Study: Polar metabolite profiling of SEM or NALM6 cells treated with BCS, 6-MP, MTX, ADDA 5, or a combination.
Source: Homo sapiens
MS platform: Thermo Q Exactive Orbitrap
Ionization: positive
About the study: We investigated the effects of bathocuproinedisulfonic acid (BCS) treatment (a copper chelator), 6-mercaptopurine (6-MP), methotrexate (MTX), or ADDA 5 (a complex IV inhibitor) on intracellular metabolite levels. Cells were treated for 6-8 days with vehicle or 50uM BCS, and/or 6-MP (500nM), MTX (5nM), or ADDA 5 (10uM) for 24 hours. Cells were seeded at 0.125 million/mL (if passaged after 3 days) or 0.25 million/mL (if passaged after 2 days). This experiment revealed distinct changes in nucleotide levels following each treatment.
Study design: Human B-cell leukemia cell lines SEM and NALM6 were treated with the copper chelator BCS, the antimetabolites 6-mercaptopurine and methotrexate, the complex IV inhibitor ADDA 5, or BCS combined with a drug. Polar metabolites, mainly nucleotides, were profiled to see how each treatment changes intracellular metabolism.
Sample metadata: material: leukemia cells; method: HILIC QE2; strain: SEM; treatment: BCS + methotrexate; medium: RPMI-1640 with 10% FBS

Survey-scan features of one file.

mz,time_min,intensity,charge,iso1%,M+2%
124.087,0.07,2.8e8,-,-,-
140.082,0.07,4.4e6,-,-,-
81.045,0.07,4.0e6,-,-,-
123.079,0.07,3.4e6,-,-,-
83.060,0.07,3.3e6,1,5,-
139.074,0.07,2.4e6,-,-,-
99.055,0.07,1.9e6,-,-,-
130.159,0.48,2.6e6,-,-,-
171.149,0.59,2.3e6,-,-,-
171.149,1.10,2.3e6,-,-,-
904.589,1.75,7.4e6,1,52,23
627.533,1.75,3.5e6,1,50,14
887.562,1.75,1.8e6,1,54,24
838.557,1.75,1.4e6,1,58,-
812.543,1.75,1.3e6,1,49,-
840.571,1.75,1.3e6,1,52,23
790.558,1.77,6.1e6,1,44,-
902.574,1.77,1.5e6,1,53,-
752.556,1.80,3.7e6,1,49,-
750.539,1.80,1.7e6,1,54,-
674.285,1.80,1.6e6,1,26,-
836.612,1.82,5.0e6,1,56,-
724.525,1.82,3.0e6,1,43,14
760.582,1.84,6.4e7,1,46,13
810.598,1.84,2.9e7,1,49,23
788.613,1.84,1.9e7,1,44,12
768.587,1.84,7.8e6,1,48,23
794.603,1.84,7.4e6,1,51,-
768.551,1.84,7.4e6,1,47,21
806.567,1.84,7.3e6,1,47,-
391.284,1.84,7.2e6,1,25,-
796.618,1.84,7.0e6,1,43,17
832.583,1.84,7.0e6,1,57,-
834.598,1.84,6.1e6,1,52,-
746.604,1.84,5.8e6,1,48,17
830.568,1.84,4.7e6,1,52,-
766.535,1.84,3.4e6,1,43,-
84.508,1.84,3.3e6,1,5,-
856.582,1.84,3.3e6,1,61,-
858.597,1.84,2.9e6,1,50,-
854.567,1.84,2.8e6,1,62,-
796.582,1.84,1.7e6,1,51,-
89.842,1.84,1.5e6,-,-,-
794.567,1.84,1.4e6,1,58,-
90.066,1.84,1.3e6,-,-,-
786.598,1.87,3.8e7,1,49,-
808.583,1.87,2.9e7,1,51,-
782.567,1.87,2.3e7,1,50,-
758.567,1.87,2.2e7,1,49,-
784.581,1.87,1.1e7,1,47,-
149.023,1.87,4.6e6,1,13,-
780.552,1.87,4.3e6,1,54,-
184.073,1.87,4.0e6,1,5,-
756.551,1.87,3.1e6,1,47,-
792.588,1.87,2.6e6,1,60,-
744.589,1.87,2.3e6,1,51,-
87.399,1.87,1.9e6,1,11,-
720.587,1.87,1.8e6,1,46,-
772.619,1.87,1.7e6,1,52,-
84.620,1.87,1.5e6,-,-,-
81.394,1.87,1.5e6,-,-,-
732.552,1.89,2.8e7,1,42,28
746.568,1.89,5.9e6,1,41,13
706.536,1.89,5.6e6,1,44,14
718.573,1.89,5.0e6,1,46,-
730.537,1.89,4.1e6,1,48,-
766.572,1.89,4.0e6,1,55,-
772.582,1.89,2.9e6,1,64,-
744.552,1.89,2.7e6,1,53,-
774.597,1.89,2.5e6,1,49,-
704.523,1.89,2.0e6,1,42,-
716.557,1.89,1.6e6,1,41,-
446.992,1.89,1.4e6,1,28,-
393.285,1.92,2.1e7,1,22,3
376.259,1.92,1.8e7,1,23,3
703.573,1.92,1.4e7,1,44,12
442.037,1.92,1.4e7,1,16,8
474.009,1.92,6.3e6,1,17,11
434.312,1.92,2.5e6,1,29,-
475.087,1.92,2.5e6,1,33,35
718.537,1.92,1.6e6,1,49,-
327.007,1.92,1.5e6,-,-,-
862.624,1.92,1.5e6,1,58,-
406.999,1.92,1.5e6,1,17,-
149.060,1.94,1.2e7,1,11,-
311.185,1.94,1.0e7,1,18,-
239.127,1.94,4.8e6,1,13,-
441.126,1.94,2.9e6,1,28,-
701.555,1.94,1.8e6,1,42,-
221.117,1.94,1.4e6,-,-,-
329.004,1.94,1.4e6,-,-,-
315.122,1.97,2.2e6,1,21,-
332.149,1.97,1.3e6,1,22,-
163.075,2.01,2.5e6,-,-,-
524.371,2.04,4.0e6,1,29,-
228.196,2.06,3.2e6,1,14,-
264.078,2.06,3.0e6,1,17,33
330.054,2.06,1.9e6,1,19,-
470.068,2.09,4.3e6,1,22,-
522.355,2.09,1.6e6,1,28,-
160.043,2.11,1.5e7,1,6,4
335.105,2.11,1.2e7,1,18,4
176.071,2.11,9.0e6,1,11,-
496.339,2.11,2.5e6,1,31,-
251.185,2.11,1.4e6,1,18,-
403.124,2.13,1.5e6,1,19,-
226.180,2.18,3.1e7,1,14,1
244.190,2.18,9.9e6,1,14,-
198.185,2.18,3.1e6,1,14,-
180.175,2.18,2.9e6,1,13,-
380.036,2.18,2.8e6,1,15,7
348.064,2.23,2.4e7,1,16,4
459.067,2.26,7.6e6,1,20,7
212.164,2.28,5.2e6,1,11,-
122.096,2.28,2.1e6,-,-,-
230.175,2.28,1.7e6,-,-,-
249.134,2.31,4.0e6,1,14,-
283.175,2.33,1.9e6,-,-,-
300.201,2.33,1.3e6,-,-,-
124.063,2.35,6.9e6,1,6,-
222.031,2.35,2.4e6,-,-,-
529.048,2.35,1.6e6,-,-,-
238.082,2.38,4.8e7,1,10,1
325.102,2.38,1.5e7,1,15,-
192.159,2.38,1.0e7,1,9,-
432.085,2.38,8.4e6,1,22,-
460.081,2.38,7.4e6,1,26,-
338.097,2.38,5.6e6,1,13,-
220.071,2.38,3.2e6,1,13,-
151.087,2.38,2.5e6,-,-,-
445.052,2.38,2.5e6,-,-,-
250.118,2.38,2.5e6,1,20,-
178.097,2.38,2.2e6,-,-,-
261.086,2.38,2.0e6,-,-,-
198.149,2.38,1.9e6,-,-,-
347.084,2.38,1.5e6,-,-,-
405.140,2.38,1.4e6,1,30,-
256.175,2.38,1.4e6,-,-,-
447.096,2.38,1.4e6,-,-,-
239.066,2.40,6.3e8,1,11,1
195.076,2.40,7.0e7,1,8,-
133.076,2.40,1.8e7,1,7,-
137.071,2.40,1.7e7,1,8,-
177.066,2.40,1.0e7,1,10,-
336.064,2.40,9.5e6,1,11,-
279.097,2.40,4.9e6,1,15,-
240.063,2.40,4.4e6,-,-,-
485.110,2.40,1.9e6,-,-,-
147.055,2.40,1.9e6,-,-,-
586.123,2.40,1.8e6,-,-,-
398.047,2.40,1.6e6,-,-,-
295.092,2.40,1.3e6,-,-,-
150.079,2.40,1.3e6,-,-,-
341.097,2.40,1.3e6,-,-,-
404.075,2.43,1.3e6,-,-,-
521.083,2.48,6.7e6,1,33,8
212.095,2.48,3.5e6,1,7,-
114.091,2.48,2.3e6,1,7,-
241.081,2.48,1.9e6,-,-,-
135.055,2.48,1.5e6,-,-,-
167.088,2.48,1.4e6,-,-,-
121.076,2.50,1.5e7,1,10,-
413.125,2.50,3.9e6,1,23,-
167.081,2.52,2.7e8,1,9,-
355.113,2.52,1.7e7,1,17,2
377.095,2.52,4.7e6,-,-,-
120.068,2.52,3.5e6,1,10,-
190.097,2.52,2.5e6,1,13,-
341.141,2.52,2.3e6,1,22,-
149.071,2.55,4.5e7,1,11,-
136.063,2.55,5.9e6,1,9,-
168.079,2.55,2.1e6,1,10,-
169.097,2.57,9.9e6,1,10,-
167.089,2.57,1.7e6,-,-,-
324.090,2.57,1.5e6,-,-,-
135.055,2.57,1.3e6,1,17,-
125.071,2.62,2.0e6,-,-,-
366.075,2.65,1.3e7,1,17,4
351.082,2.65,3.5e6,1,19,-
197.092,2.67,4.2e6,1,10,-
323.087,2.70,8.4e6,-,-,-
294.054,2.70,4.0e6,1,12,-
554.107,2.70,3.0e6,1,30,-
151.096,2.70,2.6e6,1,8,-
229.070,2.70,1.5e6,-,-,-
251.102,2.72,3.3e6,1,17,-
124.063,2.75,5.5e6,1,6,-
95.060,2.75,1.5e6,-,-,-
225.087,2.75,1.4e6,-,-,-
170.045,2.77,3.8e6,1,8,-
188.055,2.77,2.0e6,-,-,-
186.076,2.77,1.6e6,1,10,-
166.097,2.84,1.8e7,-,-,-
111.055,2.87,2.0e6,-,-,-
79.021,2.92,2.3e7,-,-,-
155.081,2.97,2.2e7,1,8,-
183.076,2.97,9.4e6,1,8,-
256.092,2.97,5.8e6,-,-,-
201.087,2.97,2.8e6,1,8,-
227.066,2.97,2.7e6,-,-,-
102.055,2.99,1.0e7,1,4,-
212.055,2.99,2.8e6,1,10,-
79.021,3.04,4.8e7,1,2,5
123.055,3.07,5.9e6,1,7,-
83.060,3.07,3.1e6,-,-,-
200.055,3.07,2.1e6,1,11,-
417.020,3.07,2.0e6,-,-,-
271.092,3.07,1.8e6,1,13,-
166.097,3.09,5.9e7,1,9,-
290.086,3.09,9.2e6,1,14,-
190.097,3.11,5.1e6,1,11,-
341.043,3.11,3.1e6,1,17,6
323.033,3.11,1.4e6,-,-,-
192.087,3.19,2.7e6,1,7,-
396.085,3.19,1.5e6,1,23,-
141.066,3.19,1.5e6,-,-,-
313.102,3.21,7.8e6,1,15,2
340.113,3.21,2.7e6,1,16,-
166.097,3.31,4.4e7,-,-,-
232.081,3.31,3.4e6,-,-,-
136.087,3.31,1.6e6,-,-,-
445.108,3.33,3.4e6,-,-,-
373.123,3.38,2.9e6,-,-,-
127.039,3.41,4.1e6,1,7,-
289.091,3.41,2.1e6,-,-,-
139.087,3.43,1.5e6,1,7,-
207.074,3.46,1.8e6,1,12,-
185.092,3.48,1.4e8,1,9,1
290.086,3.53,2.2e7,1,12,2
170.081,3.53,4.9e6,1,8,-
288.071,3.53,1.9e6,1,13,10
232.154,3.55,2.1e6,1,15,-
306.081,3.55,2.1e6,1,12,-
279.058,3.60,1.4e6,1,14,-
878.876,3.60,1.3e6,1,34,35
466.907,3.60,1.3e6,-,-,-
202.071,3.63,1.3e6,1,12,-
113.071,3.65,6.3e7,1,6,-
95.060,3.65,1.1e7,1,6,-
127.087,3.65,1.9e6,1,6,-
195.076,3.67,5.1e6,1,10,-
114.074,3.67,3.8e6,1,5,-
873.920,3.67,2.0e6,-,-,-
482.905,3.67,1.3e6,-,-,-
450.933,3.70,8.2e6,1,18,12
165.066,3.70,1.6e6,-,-,-
131.034,3.70,1.4e6,-,-,-
359.108,3.72,4.1e6,1,15,-
124.087,3.72,1.7e6,-,-,-
260.112,3.72,1.4e6,1,12,-
341.097,3.72,1.3e6,1,15,-
477.950,3.77,9.5e6,1,17,18
171.076,3.77,2.7e6,1,9,-
168.065,3.77,2.4e6,-,-,-
143.081,3.79,5.0e6,-,-,-
243.097,3.79,2.4e6,1,13,-
174.076,3.79,1.7e6,1,8,-
79.021,3.82,4.3e6,-,-,-
271.092,3.87,1.4e6,1,14,-
446.980,3.94,2.3e7,-,-,-
215.102,3.94,1.4e7,-,-,-
324.017,3.94,2.0e6,1,12,-
342.027,3.94,1.7e6,1,14,-
232.081,3.99,1.1e7,1,9,1
213.087,3.99,9.1e6,-,-,-
172.060,3.99,7.4e6,1,8,-
230.066,3.99,1.9e6,1,12,-
214.071,3.99,1.7e6,1,9,-
335.105,4.01,2.2e6,1,21,-
216.106,4.01,1.4e6,-,-,-
104.071,4.03,2.2e6,1,5,-
343.113,4.08,1.9e7,1,16,2
180.087,4.08,1.2e7,1,7,-
136.062,4.08,2.6e6,-,-,-
79.021,4.08,2.4e6,-,-,-
130.050,4.08,1.7e6,-,-,-
118.086,4.08,1.6e6,-,-,-
445.977,4.11,1.3e8,-,-,-
447.972,4.11,1.7e7,1,17,-
257.076,4.13,1.5e8,1,11,-
301.102,4.13,3.6e6,1,13,-
410.940,4.15,4.0e6,-,-,-
139.050,4.15,1.3e6,1,10,-
151.087,4.20,1.7e6,-,-,-
130.050,4.23,4.3e6,1,6,-
259.081,4.25,2.0e6,1,11,-
136.062,4.28,1.9e7,1,0,-
118.086,4.28,1.6e6,-,-,-
143.082,4.30,1.6e7,1,6,1
125.071,4.30,2.7e6,-,-,-
155.081,4.30,1.8e6,1,10,-
204.087,4.47,3.8e6,1,9,-
117.085,4.52,8.0e6,1,5,-
148.060,4.56,5.3e6,-,-,-
220.118,4.64,2.4e6,1,13,-
289.055,4.68,1.7e7,1,13,2
192.087,4.73,2.5e6,1,10,-
201.087,4.76,5.1e6,1,10,-
230.113,4.76,1.3e6,1,10,-
231.097,4.83,2.6e6,1,13,-
126.101,4.85,2.2e6,-,-,-
129.105,4.95,2.5e7,-,-,-
166.086,4.95,1.4e7,1,10,-
120.081,4.95,1.2e7,1,7,-
172.106,4.95,2.3e6,1,4,-
128.101,4.95,2.1e6,-,-,-
176.113,4.97,2.4e7,-,-,-
148.060,4.97,1.3e7,-,-,-
120.066,4.97,3.6e6,1,4,-
175.110,4.97,2.2e6,-,-,-
173.092,5.02,3.3e6,-,-,-
183.076,5.05,1.5e6,1,9,-
186.076,5.09,1.5e7,1,9,1
168.065,5.09,5.8e6,1,8,-
138.055,5.09,2.0e6,1,9,-
157.061,5.14,3.1e6,1,7,-
132.102,5.17,1.6e6,-,-,-
202.071,5.19,2.5e6,1,9,-
111.055,5.19,1.7e6,-,-,-
139.119,5.24,2.4e6,-,-,-
155.081,5.24,2.1e6,-,-,-
86.096,5.24,1.3e6,-,-,-
173.092,5.26,1.9e7,1,8,1
88.076,5.34,1.5e6,-,-,-
111.055,5.36,4.4e6,1,5,-
239.066,5.36,4.4e6,1,9,-
129.066,5.36,2.4e6,1,5,-
812.976,5.43,1.8e6,-,-,-
810.979,5.46,8.8e6,-,-,-
132.102,5.48,1.9e7,-,-,-
139.119,5.48,9.9e6,-,-,-
92.110,5.50,3.3e6,-,-,-
239.066,5.50,1.8e6,-,-,-
192.087,5.60,8.1e6,1,7,-
414.005,5.62,2.1e8,1,18,8
809.976,5.62,2.5e7,-,-,-
204.123,5.62,1.9e6,-,-,-
811.975,5.65,6.0e6,-,-,-
148.060,5.65,4.9e6,-,-,-
127.061,5.67,3.9e6,-,-,-
378.968,5.77,5.4e6,-,-,-
417.003,5.77,2.8e6,-,-,-
413.994,5.77,2.6e6,-,-,-
158.045,5.77,2.4e6,1,8,-
413.983,5.77,1.7e6,-,-,-
413.976,5.77,1.5e6,-,-,-
86.096,5.79,9.1e6,-,-,-
215.066,5.79,1.9e6,1,10,-
353.116,5.79,1.8e6,1,16,9
415.097,5.82,2.5e7,1,18,3
431.092,5.82,5.6e6,1,16,-
285.071,5.82,1.9e6,1,12,-
287.087,5.84,8.3e6,1,12,2
245.076,5.84,1.7e6,1,10,-
271.038,5.89,1.4e6,1,14,-
438.059,5.91,9.6e6,1,20,3
301.048,5.91,7.9e6,1,12,4
814.932,5.91,2.5e6,1,36,27
132.102,5.94,3.7e7,1,7,1
139.119,5.94,1.9e7,-,-,-
86.096,5.94,1.7e7,1,5,-
118.086,5.94,1.1e7,1,6,-
92.110,5.94,7.7e6,-,-,-
263.076,5.94,3.8e6,1,12,3
245.065,5.94,3.2e6,1,12,-
364.989,5.94,2.4e6,1,13,8
231.097,5.96,4.3e6,1,11,-
168.011,5.96,2.4e6,1,8,5
351.010,5.96,1.5e6,1,21,-
283.038,6.01,2.1e6,-,-,-
225.087,6.06,1.5e6,1,13,-
337.030,6.06,1.4e6,1,15,-
253.081,6.06,1.3e6,1,16,-
418.960,6.08,4.0e6,-,-,-
196.060,6.16,3.5e6,-,-,-
216.086,6.18,2.2e6,-,-,-
102.055,6.23,2.6e7,-,-,-
188.071,6.23,7.0e6,1,12,9
199.108,6.23,3.8e6,-,-,-
216.134,6.23,1.7e6,-,-,-
213.087,6.23,1.6e6,-,-,-
217.082,6.23,1.3e6,1,8,-
160.060,6.23,1.3e6,-,-,-
203.103,6.25,2.4e7,1,9,11
156.072,6.28,2.7e7,-,-,-
150.058,6.28,1.5e7,1,6,4
138.049,6.28,1.2e7,-,-,-
133.032,6.28,6.2e6,1,5,5
109.063,6.28,2.5e6,-,-,-
192.050,6.28,2.4e6,1,7,-
104.053,6.28,1.5e6,-,-,-
158.068,6.28,1.3e6,-,-,-
319.065,6.30,1.7e6,-,-,-
445.108,6.30,1.7e6,-,-,-
113.023,6.30,1.5e6,-,-,-
90.055,6.32,3.3e6,1,3,-
102.055,6.35,3.5e7,1,5,-
120.065,6.35,2.0e7,-,-,-
141.066,6.52,1.4e7,1,7,-
159.076,6.52,7.5e6,1,7,-
